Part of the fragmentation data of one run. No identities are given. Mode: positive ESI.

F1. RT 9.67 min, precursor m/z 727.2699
194.0777 53
381.3130 57
385.2288 115
587.2630 64
599.2618 54
600.2732 52
607.2249 151
609.2344 68
615.2863 86
621.2430 331
622.2472 122
627.2528 155
628.2565 79
641.2656 99
642.2697 79
652.2750 57
659.2844 999
660.2919 248
660.4372 52
681.2606 350
682.2723 172
683.2772 79

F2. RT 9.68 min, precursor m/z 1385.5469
378.7096 92
611.2879 98
621.2381 177
629.2079 242
630.2073 98
637.2891 172
641.2780 118
643.2238 421
646.2516 133
651.2627 96
659.2828 999
660.2827 347
661.2871 135
681.2598 148
703.2460 838
704.2516 249
705.2535 168
723.2515 92
1085.4427 94
1085.4886 100
1339.5350 96
1385.5291 401

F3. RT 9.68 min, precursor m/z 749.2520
163.0690 61
189.1654 83
247.2197 62
306.8892 76
355.2692 89
447.1880 70
523.2280 68
607.1957 61
621.2401 61
644.2117 65
684.4507 121
694.3450 62
695.2401 67
695.3766 77
709.3773 999
709.4971 67
709.6670 68
710.3804 557
711.3760 445
712.3807 276
746.8442 67
747.5125 101

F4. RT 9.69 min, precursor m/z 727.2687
239.0920 72
277.1430 75
309.2088 69
379.2677 70
473.3344 73
537.2338 75
599.2626 129
607.2201 141
608.2335 100
613.2384 81
615.3128 75
621.2457 387
622.2485 119
627.2613 223
631.2899 69
640.2627 69
641.2625 108
659.2839 999
660.2917 423
661.2860 120
681.2638 280
682.2596 92

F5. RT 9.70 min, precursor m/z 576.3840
107.9616 75
166.0896 81
297.0775 87
307.8943 79
371.1603 87
379.9308 91
424.3108 97
429.3148 93
430.9081 95
439.7572 75
441.3237 103
445.1031 77
467.2271 97
481.2479 75
493.9576 83
565.3797 119
568.6856 75
573.3461 93
573.8469 103
573.8898 157
574.4052 103
576.3819 999

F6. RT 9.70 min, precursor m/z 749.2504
187.1126 34
205.0761 37
227.0694 39
324.8605 36
331.1685 33
357.1989 32
373.2875 37
377.2549 31
431.1105 31
600.4031 34
606.4263 36
693.3453 96
695.3465 37
696.3640 34
706.5109 35
709.3807 999
710.3830 338
711.3835 415
712.3882 114
735.5827 35
746.8646 44
747.5350 52

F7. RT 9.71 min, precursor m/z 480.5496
190.8691 66
222.1388 78
226.9554 68
242.2822 71
269.1009 88
271.3289 78
293.1489 70
297.1562 68
330.4118 80
335.2847 71
367.3160 160
399.1576 65
409.3375 63
440.2579 85
452.2994 68
458.2831 63
477.3175 66
478.2528 61
480.5499 999

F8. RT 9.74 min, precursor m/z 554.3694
135.0811 36
153.0906 47
192.0780 37
226.9524 84
234.1779 38
276.1628 37
285.1382 37
298.1622 39
362.9300 59
406.7843 36
416.8978 36
417.2474 41
508.5461 51
514.5504 40
520.5997 37
544.3729 49
550.6171 38
551.3502 294
551.6265 71
551.8914 91
552.3662 155
554.3714 999

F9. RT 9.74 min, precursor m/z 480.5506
192.0312 46
221.1342 40
221.1964 40
221.9726 40
223.1276 54
227.0782 73
241.1828 42
255.2893 49
256.2978 74
265.2198 41
295.0293 58
321.1508 43
362.2720 55
367.3185 107
440.2535 74
463.2642 42
476.8477 50
477.2389 46
480.5481 999

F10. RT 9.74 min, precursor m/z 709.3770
120.0033 50
173.0923 45
173.1316 40
187.0552 47
226.9453 41
265.9788 45
279.1209 45
291.0771 43
311.2838 65
336.9228 53
367.3179 999
368.3220 334
369.0348 44
369.3331 161
371.8273 42
442.8800 46
480.2044 56
554.0387 42
580.8378 43
591.7725 48
652.7818 45
667.5758 55

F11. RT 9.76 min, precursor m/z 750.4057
226.9563 25
369.3183 16
465.2203 25
470.9386 14
474.9553 15
632.4407 15
693.3397 30
694.3616 26
709.2753 15
709.3793 999
709.4764 25
709.6452 15
710.1963 18
710.3835 390
710.4752 14
711.3813 548
712.3806 164
713.3871 57
747.3687 17
747.4985 25
748.5679 23
750.3984 34

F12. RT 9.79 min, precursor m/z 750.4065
272.2639 32
291.2300 26
384.2644 27
419.6903 26
530.7344 27
561.4088 26
563.3912 29
635.8280 30
653.3022 49
693.3387 32
694.3445 60
695.3334 80
709.3792 999
709.5501 30
710.3826 601
710.5013 28
711.3800 589
712.3807 200
713.3806 54
720.4385 28
747.8520 31
748.5035 38

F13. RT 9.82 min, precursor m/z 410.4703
176.1562 65
226.0056 58
226.9581 70
229.0377 87
282.2318 55
300.2345 84
331.2296 62
333.2720 74
341.2325 84
371.1623 76
393.3452 70
410.4703 999

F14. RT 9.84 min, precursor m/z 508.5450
107.0845 30
109.1041 31
172.0702 36
177.1141 30
189.1026 30
254.1429 46
256.2627 112
257.2682 28
270.3176 30
284.2961 46
320.1711 28
329.9057 33
340.3623 33
367.7403 32
373.2222 34
411.2164 30
421.2538 28
453.7993 37
492.5593 30
505.1810 28
505.2391 34
508.5455 999

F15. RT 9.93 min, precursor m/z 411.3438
121.1045 39
144.0954 36
161.1454 38
170.9386 30
220.9269 29
240.2686 29
254.9044 30
274.9368 38
280.0858 41
307.8902 31
317.1080 35
323.0902 33
325.1720 29
333.1920 30
340.3616 29
371.1656 75
377.3430 34
388.1950 32
409.1975 57
409.2455 37
409.2917 31
411.3445 999

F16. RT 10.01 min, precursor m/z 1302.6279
226.9522 53
399.2136 31
559.2737 53
560.2729 44
633.3062 189
633.6677 26
634.3062 117
651.3167 999
652.3197 329
652.4167 33
652.4575 26
653.3237 117
654.1362 25
654.3329 61
656.0057 24
719.3128 27
831.2312 28
1067.4020 30
1106.7798 26
1241.3784 28
1266.8647 32
1284.3870 28

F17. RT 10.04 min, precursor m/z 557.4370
111.1195 70
140.0370 66
205.1076 67
209.1205 63
248.0563 69
257.0737 93
271.1490 63
343.9225 76
357.9105 61
375.8031 67
429.1832 61
475.3417 66
508.5464 99
509.5548 66
524.3630 63
527.3113 63
554.4709 61
554.8680 60
555.3491 105
555.4149 64
555.8167 58
557.4365 999

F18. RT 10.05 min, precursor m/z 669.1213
128.9492 117
158.9624 108
251.0684 103
252.8660 96
253.1066 108
256.8886 106
283.2699 106
298.2384 99
343.2249 317
344.8459 101
345.2419 999
346.2459 312
346.8733 198
347.2474 246
362.9231 161
367.2064 117
495.3302 99
552.2470 113
554.2600 101
605.3392 115
606.2406 101
667.4100 292

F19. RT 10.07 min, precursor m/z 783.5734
96.0913 62
197.9872 59
200.1270 58
213.1864 58
226.9494 159
262.9398 58
281.1798 59
283.1925 61
311.2419 64
388.8428 60
393.2971 999
394.3009 110
395.3397 88
413.2646 851
414.2682 243
430.9161 61
438.7725 59
445.3036 60
521.1768 59
670.5260 65
726.0696 67
781.5282 71

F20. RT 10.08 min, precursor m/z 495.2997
108.0824 17
158.9651 14
167.0655 15
172.1274 17
226.9504 44
254.1140 14
261.1257 15
312.2677 16
370.2401 16
413.2605 27
413.7988 16
434.5176 16
453.7775 15
454.3627 15
458.3125 14
465.7262 16
492.4232 15
492.5602 22
493.2272 15
493.2917 31
493.3511 30
495.2992 999

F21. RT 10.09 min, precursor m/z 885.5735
241.2198 38
246.0911 30
337.9354 27
362.9237 53
376.2654 31
379.0734 33
410.4680 45
413.2681 337
414.2678 88
415.2779 38
447.9034 50
451.3812 31
457.3362 30
494.5627 69
495.2194 29
495.2997 999
495.5686 75
496.3058 330
497.3097 47
518.8254 34
592.8282 34
885.5718 56

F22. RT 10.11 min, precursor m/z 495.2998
97.0967 13
158.9680 12
226.9504 90
242.2782 15
285.1382 12
294.9386 14
322.3182 13
354.1169 13
362.9243 47
393.3044 17
413.2589 17
414.2653 18
430.9069 12
432.2224 13
492.2535 23
492.2908 17
492.3515 13
492.5467 25
493.1980 12
493.3902 14
493.5503 32
495.2998 999

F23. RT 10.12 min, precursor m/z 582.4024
158.9664 116
226.9531 118
256.2537 70
271.2599 69
272.1982 80
287.3370 73
294.1685 83
310.9047 69
336.2290 76
353.2112 76
414.2606 70
451.3043 217
453.3155 70
479.3630 89
481.5530 76
504.3933 83
529.3047 70
544.8204 70
571.8931 97
579.3622 104
580.3660 108
582.4000 999

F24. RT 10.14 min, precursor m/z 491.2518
167.0654 292
177.1139 243
219.1676 206
227.9578 218
233.0463 181
242.2790 267
243.1310 214
269.3000 185
294.1378 160
364.9248 206
394.9853 189
409.3256 271
410.3301 296
410.9254 206
437.2437 181
438.3722 222
446.0816 185
451.3600 222
488.3259 197
488.3591 164
489.2540 999
491.2494 498

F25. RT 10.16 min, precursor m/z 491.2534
109.1042 362
151.1003 362
165.1011 315
170.8663 338
181.0427 354
222.1184 346
288.9242 330
307.8527 448
316.8503 401
366.9052 322
386.3748 338
407.7893 330
409.3312 496
410.3426 338
449.3560 527
451.7881 425
473.3164 401
488.3419 472
488.8227 378
489.2528 692
489.3817 330
491.2485 999

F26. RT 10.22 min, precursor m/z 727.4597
147.0784 112
184.8931 91
207.8703 87
226.9495 95
236.9888 103
277.1432 87
287.1217 101
294.9479 114
320.8652 124
381.3368 91
442.2361 85
456.8450 172
459.7505 89
524.6136 85
591.7349 116
599.2678 112
618.3011 91
659.2868 134
663.4131 101
681.3519 95
702.7710 87
727.4598 999

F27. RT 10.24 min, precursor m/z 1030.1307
158.9630 55
226.9553 64
286.0031 65
338.9105 68
362.9408 65
375.3098 55
442.8562 74
494.5758 82
507.1477 59
518.4238 58
520.5967 71
522.5955 999
523.1747 59
523.5989 368
524.1677 68
524.5958 110
525.6150 82
586.3545 58
623.4099 71
954.7667 58
994.2299 61
1012.9369 58

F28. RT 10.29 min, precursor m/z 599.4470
177.1299 90
178.0980 96
214.2193 94
224.0891 84
226.9532 153
245.1057 90
260.9427 110
282.3123 108
284.8461 94
312.3173 82
314.2830 82
333.3814 84
352.1873 92
353.2563 77
362.9253 171
424.2408 77
430.8979 86
469.3502 108
495.5531 100
596.6536 86
597.3975 161
599.4498 999

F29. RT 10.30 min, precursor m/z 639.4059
228.1383 75
456.9632 74
462.2258 100
474.2352 113
515.2914 67
519.2280 73
534.2497 96
548.2872 70
561.2814 113
562.2887 263
563.2958 170
564.3006 93
565.2962 82
591.2888 78
606.3868 73
608.8840 73
634.9503 94
635.3223 101
636.3260 999
636.3960 94
637.3281 380
639.4075 557

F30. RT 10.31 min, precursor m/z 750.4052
226.9516 12
521.2209 11
653.3187 30
656.3069 13
693.3466 53
694.3517 17
695.3502 27
709.2926 14
709.3803 999
710.3839 453
711.3801 479
712.3850 191
713.3851 26
746.8470 13
747.4905 10
750.4047 37

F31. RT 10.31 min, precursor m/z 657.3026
109.1042 32
226.9562 55
250.8856 36
252.8816 34
259.1458 32
263.1242 31
298.9229 36
300.8909 31
336.0728 40
453.8846 38
459.3922 34
462.3917 31
485.1860 31
532.3370 36
539.2392 92
585.2823 56
592.8249 51
594.3814 31
621.3586 36
642.2744 35
655.4802 47
657.3047 999

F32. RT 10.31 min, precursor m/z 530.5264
143.0870 97
226.9506 145
228.9480 86
231.0609 95
232.9135 76
243.9514 91
301.1257 95
362.9284 76
417.2442 95
420.7968 88
421.2951 86
434.9959 80
441.3116 86
459.2728 84
473.3478 95
485.4096 108
496.3541 97
527.2840 104
528.3448 104
528.4592 97
528.5571 82
530.5270 999

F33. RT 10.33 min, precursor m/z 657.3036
122.1015 35
226.9485 46
252.8790 55
253.0975 35
280.9036 48
303.1638 45
343.0856 39
355.2201 39
361.0960 37
386.9897 37
400.1295 52
424.2666 37
448.3896 35
457.8541 35
539.2448 153
557.2543 55
585.2801 68
601.3411 37
611.2430 37
653.3822 42
655.4103 44
657.3054 999

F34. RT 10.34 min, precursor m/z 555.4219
136.1176 90
226.9544 68
255.0644 68
352.8995 90
353.1750 68
362.9099 70
404.9092 73
420.8749 70
421.9249 81
432.4225 107
485.2917 81
485.7917 81
506.5339 76
508.5365 161
509.5477 109
518.8455 68
552.3748 100
552.6547 77
553.2772 96
553.3811 204
553.8851 81
555.4243 999

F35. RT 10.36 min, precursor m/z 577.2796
218.1145 89
251.1537 101
306.8957 95
371.1700 89
374.9010 89
421.2372 136
444.9568 95
448.2260 95
462.2464 89
476.2172 105
476.2597 89
488.2301 97
503.2406 469
504.2459 182
516.8794 95
521.2441 166
549.2878 629
550.2830 218
552.3156 119
575.3691 127
575.4843 109
577.2813 999

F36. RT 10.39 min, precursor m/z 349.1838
151.0979 57
218.1468 53
218.1850 71
229.1258 56
347.1302 67
347.1638 44
347.1933 51
347.2690 163
349.1833 999

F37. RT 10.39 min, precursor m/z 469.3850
129.9866 76
184.8871 71
192.0454 81
201.0717 67
209.1292 99
212.0869 72
215.1792 66
280.8133 69
289.0779 92
330.9046 67
338.3719 72
360.2452 72
381.4264 72
397.3035 67
400.7863 72
451.3737 84
466.3247 69
466.5366 464
467.2581 71
467.3912 82
467.5390 237
469.3875 999

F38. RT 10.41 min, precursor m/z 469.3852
156.1001 67
184.8898 68
226.9498 69
265.9668 90
288.0366 80
409.9344 83
426.1418 74
427.2867 100
428.2909 59
429.3195 61
442.2949 71
466.3777 61
466.5381 272
466.7890 68
467.1073 55
467.2535 65
467.3078 68
467.3422 117
467.5382 275
467.7742 71
467.8087 68
469.3889 999

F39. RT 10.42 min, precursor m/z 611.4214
198.1809 87
200.9568 185
226.9522 93
330.2424 114
394.3417 85
404.9289 106
422.3294 83
430.9128 95
447.2983 91
540.8894 154
549.3140 87
576.9079 95
577.2999 102
578.3764 85
600.4283 81
608.2616 85
608.9456 95
609.3137 93
609.3447 83
609.3867 223
609.4795 106
611.4274 999

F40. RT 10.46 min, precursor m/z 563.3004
158.9620 12
173.0740 9
226.9518 31
294.9402 9
362.9256 61
430.9145 29
433.2007 15
434.2501 19
435.2540 36
436.2516 11
447.2148 41
461.2312 26
462.2452 23
517.2513 13
534.2576 18
535.2701 44
535.3032 35
536.2957 19
561.2855 9
561.3359 12
561.4109 10
563.3023 999

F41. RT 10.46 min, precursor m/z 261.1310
119.9553 43
188.0720 47
194.8741 53
233.0675 59
236.8934 36
258.2809 42
259.1178 122
259.2841 95
261.1308 999

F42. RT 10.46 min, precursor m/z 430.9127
109.1040 88
147.1192 97
158.9656 138
163.1477 77
175.0117 100
184.8893 106
191.0148 88
197.1395 95
226.9512 999
227.9553 156
228.9626 79
238.1049 79
261.1258 86
311.2933 86
362.9314 136
383.3286 93
415.2740 81
428.2758 135
429.1438 74
429.2278 93
429.3111 176
429.3675 283

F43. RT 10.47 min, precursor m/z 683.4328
121.0652 345
187.0557 303
226.9534 446
308.8983 268
355.2827 297
483.2179 280
496.2732 268
509.1952 630
538.2346 380
538.3176 280
541.2235 999
556.2439 684
562.3098 297
571.2556 285
581.2482 387
609.2302 291
619.3546 285
655.2806 363
656.2922 749
657.3033 963
658.3080 309
683.4404 916

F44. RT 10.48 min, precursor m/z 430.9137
123.1194 58
151.1492 57
158.9628 194
184.8815 80
226.9517 999
227.9583 76
248.1378 85
288.2661 60
311.2914 58
330.9406 61
333.1456 65
362.9287 61
365.1117 66
397.2279 80
400.3638 55
428.2765 65
428.3087 69
428.3671 66
429.1756 55
429.2329 54
429.3194 102
429.3682 240

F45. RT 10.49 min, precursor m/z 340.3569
135.0166 53
184.8896 38
220.0350 35
286.2725 30
316.7722 38
338.3441 104
340.3570 999

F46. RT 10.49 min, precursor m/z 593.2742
47.0628 87
148.0455 106
150.1964 111
388.8514 130
389.8692 87
421.2385 114
475.2461 95
492.5478 109
494.2189 92
500.3749 99
503.2444 379
504.2481 249
505.2435 88
521.3820 114
525.2914 189
549.2803 322
565.2666 104
589.8433 99
590.4172 158
590.5057 83
591.4235 99
593.2784 999

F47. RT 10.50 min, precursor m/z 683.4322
151.1198 85
158.9602 165
207.0590 99
226.9569 105
239.0952 115
242.9266 91
332.8369 87
335.1247 89
388.8786 115
482.7688 99
509.2162 101
541.2316 87
556.2484 131
591.2972 87
599.2621 117
611.2492 107
615.2549 97
642.2798 111
643.2845 111
665.3932 91
681.3204 127
683.4348 999

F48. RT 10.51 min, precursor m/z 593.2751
151.1442 134
155.0672 115
158.9651 122
174.0811 315
251.1281 130
252.8744 186
282.2757 122
308.2227 127
434.9083 132
450.2406 115
493.2457 112
503.2408 340
503.2940 115
504.2458 200
525.2875 205
529.8000 142
549.2867 332
565.2816 164
566.2770 137
590.3602 127
590.4296 139
593.2750 999

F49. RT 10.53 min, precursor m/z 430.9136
107.0555 64
158.9621 230
164.9423 60
184.8869 83
209.0194 75
226.9512 999
227.9509 75
292.8831 83
320.8712 52
362.3403 59
362.9404 70
374.2592 80
376.3312 67
415.2492 75
428.2175 75
428.2964 64
429.1758 55
429.2784 116
429.3092 121

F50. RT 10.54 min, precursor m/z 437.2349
92.9336 80
111.1173 82
184.8854 202
226.9553 94
231.0907 75
245.0495 77
252.8792 126
298.8603 75
301.2150 100
315.1409 84
320.8548 75
338.8033 92
362.1925 80
371.1610 69
388.9919 69
395.3453 75
406.2278 96
434.1446 92
434.3146 79
435.1903 86
435.2638 82
437.2350 999

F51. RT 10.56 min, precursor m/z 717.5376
158.9631 158
169.0499 82
184.8906 82
226.9501 231
250.1355 124
261.1582 81
271.1519 85
278.1336 140
282.1251 135
305.0928 88
376.2457 434
377.2497 115
390.8549 88
408.7740 88
429.4012 82
430.9164 79
456.8782 79
461.3256 90
489.3283 999
490.3297 368
491.3317 150
714.7981 78

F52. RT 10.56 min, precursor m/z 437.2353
184.8964 56
214.1203 98
233.1194 98
301.1781 69
301.2116 81
305.8824 75
320.8625 83
321.8629 60
371.1548 56
371.1870 118
374.1493 83
388.8508 86
401.8422 98
402.2533 96
434.2029 69
434.2879 113
435.2263 86
435.3416 130
437.2357 999

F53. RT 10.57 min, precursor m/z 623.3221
200.9556 86
226.9512 157
227.9610 79
271.0536 84
296.2924 76
362.9288 118
406.2228 84
407.2207 81
420.8698 86
450.2487 124
476.2167 133
477.2251 102
549.2888 139
550.2922 210
577.2805 317
578.2878 84
595.3150 97
619.5383 79
620.4216 154
620.9163 89
621.4700 112
623.3183 999

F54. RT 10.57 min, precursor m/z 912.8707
146.1191 51
158.9651 105
200.9528 61
226.9504 129
348.9118 59
362.9295 137
400.8016 49
449.9998 65
494.5654 999
494.7141 59
495.0019 53
495.5690 230
496.5693 96
522.6046 109
559.1808 63
599.4766 56
634.8815 47
650.7144 52
670.8354 48
702.8704 48
849.7231 51
910.6381 81

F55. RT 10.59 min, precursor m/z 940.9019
158.9648 147
226.9525 125
261.0973 52
326.8835 61
341.2186 54
346.1184 49
362.9207 49
430.9164 103
438.5084 48
472.8974 54
494.5670 48
496.5490 63
498.8925 69
519.5657 50
520.5756 58
522.5958 999
523.5992 451
524.6022 56
566.8972 53
702.8478 75
906.8118 53
937.5504 59

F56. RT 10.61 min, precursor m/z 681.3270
465.2269 60
466.2285 33
480.2483 51
481.2623 27
492.2159 22
503.2429 231
504.2460 80
505.2389 27
549.2852 152
550.2878 54
575.2652 37
576.2688 40
593.2759 606
594.2822 244
595.2835 35
607.2937 28
608.2966 35
609.3122 28
635.2920 44
636.2885 30
650.3063 31
681.3298 999

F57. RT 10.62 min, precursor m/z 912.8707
226.9512 138
362.9321 30
381.0959 34
393.9305 38
430.9189 52
442.2863 36
492.5465 29
493.5423 32
494.5659 999
495.5696 330
496.5763 121
521.3639 41
522.5950 48
523.5931 30
575.2643 30
605.2805 33
635.1769 33
635.2772 33
706.6279 30
896.7891 31
909.7933 30
910.6695 38

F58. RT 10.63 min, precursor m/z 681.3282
465.2267 32
466.2301 12
479.2432 10
480.2498 27
481.2547 9
503.2419 85
504.2470 24
549.2859 89
550.2894 22
551.2916 8
565.2764 9
575.2661 26
576.2691 11
593.2762 216
594.2783 82
595.2816 24
607.2916 12
608.3036 12
635.2874 24
649.3035 23
650.3046 10
681.3307 999

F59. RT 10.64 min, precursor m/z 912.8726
130.9861 30
158.9620 42
226.9516 56
265.9601 38
290.7007 27
300.9977 35
458.2663 28
494.3912 32
494.5652 999
495.5662 395
495.7030 37
496.2250 44
496.5771 124
499.0887 28
522.5941 47
556.8773 30
657.2396 29
703.3234 28
812.7148 29
844.2786 32
909.6328 48
910.6350 35

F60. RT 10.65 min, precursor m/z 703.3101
226.9516 300
362.9259 136
362.9610 37
430.9129 325
431.9161 43
455.2336 35
498.9028 70
515.2240 33
534.2578 30
543.2733 31
555.2505 36
566.8929 140
587.2595 66
598.2596 48
601.2737 42
603.8414 29
615.2549 46
616.2654 32
616.2972 49
634.8698 39
701.3934 70
703.3098 999

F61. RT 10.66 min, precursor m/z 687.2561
265.9740 119
458.2025 149
501.2485 145
526.1790 121
528.1746 129
537.2036 173
547.2714 134
583.2451 156
584.2343 130
585.2357 189
595.2849 500
600.2610 202
602.2402 114
609.2174 167
627.2629 116
629.2295 114
669.2449 237
683.3384 358
683.4308 382
684.4376 316
685.4326 505
687.2578 999

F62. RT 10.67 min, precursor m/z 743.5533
158.9663 98
165.0524 67
169.0494 68
199.1682 69
200.9506 78
226.9524 234
270.3138 72
270.9781 68
278.1296 81
376.2465 670
377.2509 261
430.9206 96
462.3358 74
473.3330 79
489.3301 999
490.3291 353
491.3336 101
491.4043 72
587.1972 69
709.3702 98
741.5234 123
743.5499 167

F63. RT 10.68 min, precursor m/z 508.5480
184.8913 35
222.1808 21
226.9490 102
256.2637 29
284.2959 24
306.8954 44
371.3349 50
437.2434 31
438.2441 20
439.1462 41
441.2989 254
442.2980 67
443.3086 25
459.2279 37
493.4011 21
499.3474 21
505.3631 25
505.4322 21
506.3424 22
506.5661 71
506.9457 22
508.5475 999

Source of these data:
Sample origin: Cyanobacteria
Mass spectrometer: maXis
Preparation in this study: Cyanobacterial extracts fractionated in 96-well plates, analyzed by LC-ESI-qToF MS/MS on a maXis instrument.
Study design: A library of chromatographic fractions from cyanobacteria collections was profiled by LC-MS/MS for molecular networking and natural product discovery. Runs are plate-well fractions plus DMSO and solvent blanks; no treatment comparison is designed.
Method: LC-ESI-qToF MS/MS, maXis
Study: Cyanobacteria
